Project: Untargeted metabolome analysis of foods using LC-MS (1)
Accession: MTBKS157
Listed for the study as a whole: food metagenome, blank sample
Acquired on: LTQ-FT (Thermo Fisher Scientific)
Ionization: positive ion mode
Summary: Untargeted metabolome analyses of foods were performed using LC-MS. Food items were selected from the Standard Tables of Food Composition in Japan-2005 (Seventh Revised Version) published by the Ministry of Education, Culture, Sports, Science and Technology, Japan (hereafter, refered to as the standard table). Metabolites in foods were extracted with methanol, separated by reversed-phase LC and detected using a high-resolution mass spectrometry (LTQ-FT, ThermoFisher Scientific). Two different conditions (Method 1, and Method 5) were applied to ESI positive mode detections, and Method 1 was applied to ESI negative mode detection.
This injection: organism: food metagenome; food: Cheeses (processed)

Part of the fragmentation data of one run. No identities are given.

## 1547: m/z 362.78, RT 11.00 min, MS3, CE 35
vs (> 50 %):
226.8760
w (≤ 5 %):
294.9391

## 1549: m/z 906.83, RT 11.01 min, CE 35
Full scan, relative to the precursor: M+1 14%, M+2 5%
vs (> 50 %):
770.6489
s (20–50 %):
838.6028 / 702.6863 / 634.6818
m (5–20 %):
872.7042 / 566.9003 / 430.9486
w (≤ 5 %):
498.5073

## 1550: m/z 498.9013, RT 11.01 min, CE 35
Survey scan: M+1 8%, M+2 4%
vs (> 50 %):
430.8365 / 362.7696
m (5–20 %):
226.8692

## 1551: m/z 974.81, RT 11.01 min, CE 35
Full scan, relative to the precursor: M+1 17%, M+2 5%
vs (> 50 %):
906.7789 / 838.4804 / 702.8126
s (20–50 %):
872.7320 / 770.8548
m (5–20 %):
951.3450 / 839.1891 / 295.0368
w (≤ 5 %):
941.0637 / 917.8778 / 874.9904 / 801.9193 / 774.4482 / 700.6868 / 566.7909

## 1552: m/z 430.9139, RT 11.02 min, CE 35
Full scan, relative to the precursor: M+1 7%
vs (> 50 %):
362.7667
m (5–20 %):
294.7628 / 226.9492

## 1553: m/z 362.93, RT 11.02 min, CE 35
vs (> 50 %):
226.8765
w (≤ 5 %):
294.8145 / 158.9694

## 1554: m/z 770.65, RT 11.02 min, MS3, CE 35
vs (> 50 %):
702.6284 / 634.6684
s (20–50 %):
566.7928 / 498.6981
m (5–20 %):
430.8295
w (≤ 5 %):
703.2661 / 371.3263

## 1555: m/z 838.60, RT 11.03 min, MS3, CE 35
vs (> 50 %):
770.9190 / 702.4655
s (20–50 %):
770.0909
m (5–20 %):
634.3414 / 499.0328

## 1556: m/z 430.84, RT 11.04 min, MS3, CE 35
vs (> 50 %):
362.7357
m (5–20 %):
294.8274 / 226.8674

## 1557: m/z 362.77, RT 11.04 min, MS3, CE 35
vs (> 50 %):
226.8894
w (≤ 5 %):
159.0400

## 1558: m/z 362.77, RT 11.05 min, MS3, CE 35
vs (> 50 %):
226.9336
w (≤ 5 %):
158.9275

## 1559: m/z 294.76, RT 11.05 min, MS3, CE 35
vs (> 50 %):
226.8903

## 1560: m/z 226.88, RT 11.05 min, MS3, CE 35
vs (> 50 %):
158.8819
w (≤ 5 %):
90.8858

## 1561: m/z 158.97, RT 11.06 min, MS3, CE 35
vs (> 50 %):
90.8588

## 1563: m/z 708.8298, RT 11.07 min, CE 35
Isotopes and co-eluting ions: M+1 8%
vs (> 50 %):
661.8978 / 639.8500 / 571.9377
s (20–50 %):
640.8276
m (5–20 %):
685.9183 / 685.2760 / 674.6849 / 662.9532 / 572.8845
w (≤ 5 %):
675.6119 / 503.9670

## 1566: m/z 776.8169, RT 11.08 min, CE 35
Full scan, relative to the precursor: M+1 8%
vs (> 50 %):
758.7748
s (20–50 %):
742.6079 / 708.4944
m (5–20 %):
753.6868 / 731.4636 / 709.0976 / 657.2508
w (≤ 5 %):
743.5362 / 690.8945 / 662.9009 / 659.5609 / 640.7251 / 640.0355 / 630.3013 / 551.3526

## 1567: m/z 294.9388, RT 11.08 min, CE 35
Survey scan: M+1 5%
vs (> 50 %):
226.8680

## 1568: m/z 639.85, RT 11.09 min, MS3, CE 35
vs (> 50 %):
572.0549
s (20–50 %):
504.0638
m (5–20 %):
594.0749
w (≤ 5 %):
503.4279 / 367.9401

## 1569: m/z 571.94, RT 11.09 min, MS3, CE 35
vs (> 50 %):
503.9313
w (≤ 5 %):
525.8766 / 436.0417

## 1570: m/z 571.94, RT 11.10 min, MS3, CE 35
vs (> 50 %):
504.0170
m (5–20 %):
526.0253 / 435.9927
w (≤ 5 %):
505.0065

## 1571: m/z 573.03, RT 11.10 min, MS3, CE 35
vs (> 50 %):
505.0347
s (20–50 %):
504.1514 / 267.3257
m (5–20 %):
555.0319 / 525.9693 / 436.0167

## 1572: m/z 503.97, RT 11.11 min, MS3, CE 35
vs (> 50 %):
435.9473 / 368.1259
m (5–20 %):
457.9844

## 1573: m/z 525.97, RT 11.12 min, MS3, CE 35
vs (> 50 %):
457.9683
s (20–50 %):
390.5732
m (5–20 %):
459.0372
w (≤ 5 %):
471.0149 / 323.0339

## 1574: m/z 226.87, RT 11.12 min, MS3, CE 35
vs (> 50 %):
158.8574
w (≤ 5 %):
90.8548

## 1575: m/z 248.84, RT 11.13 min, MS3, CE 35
vs (> 50 %):
180.7866

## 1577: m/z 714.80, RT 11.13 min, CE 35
vs (> 50 %):
696.7979 / 668.9388 / 668.0726
m (5–20 %):
691.6796 / 690.7619 / 681.6208 / 680.9167 / 647.0442 / 645.8940 / 603.7659 / 568.7659
w (≤ 5 %):
705.6891 / 692.3374 / 687.3568 / 679.8981 / 622.8237 / 620.4339 / 582.1260 / 578.5602 / 511.1825

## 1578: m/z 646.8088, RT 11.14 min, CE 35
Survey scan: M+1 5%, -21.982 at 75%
vs (> 50 %):
600.7684

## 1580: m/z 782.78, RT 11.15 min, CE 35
vs (> 50 %):
748.8026 / 714.4413
s (20–50 %):
759.6193 / 736.8123 / 735.6208 / 715.1307 / 612.8728
m (5–20 %):
774.8886 / 774.1136 / 772.9044 / 764.9063 / 756.7788 / 749.5730 / 747.8990 / 738.8683 / 728.0531 / 699.8042 / 628.9584
w (≤ 5 %):
740.7120 / 721.8416 / 680.7378 / 608.4069

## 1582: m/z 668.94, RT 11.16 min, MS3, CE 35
vs (> 50 %):
622.8116
m (5–20 %):
600.7397

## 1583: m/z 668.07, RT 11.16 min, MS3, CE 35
vs (> 50 %):
622.9860 / 622.2959 / 547.9155
s (20–50 %):
645.8826 / 600.1379 / 505.8196
m (5–20 %):
620.3442 / 600.9368 / 479.9867
w (≤ 5 %):
637.2718
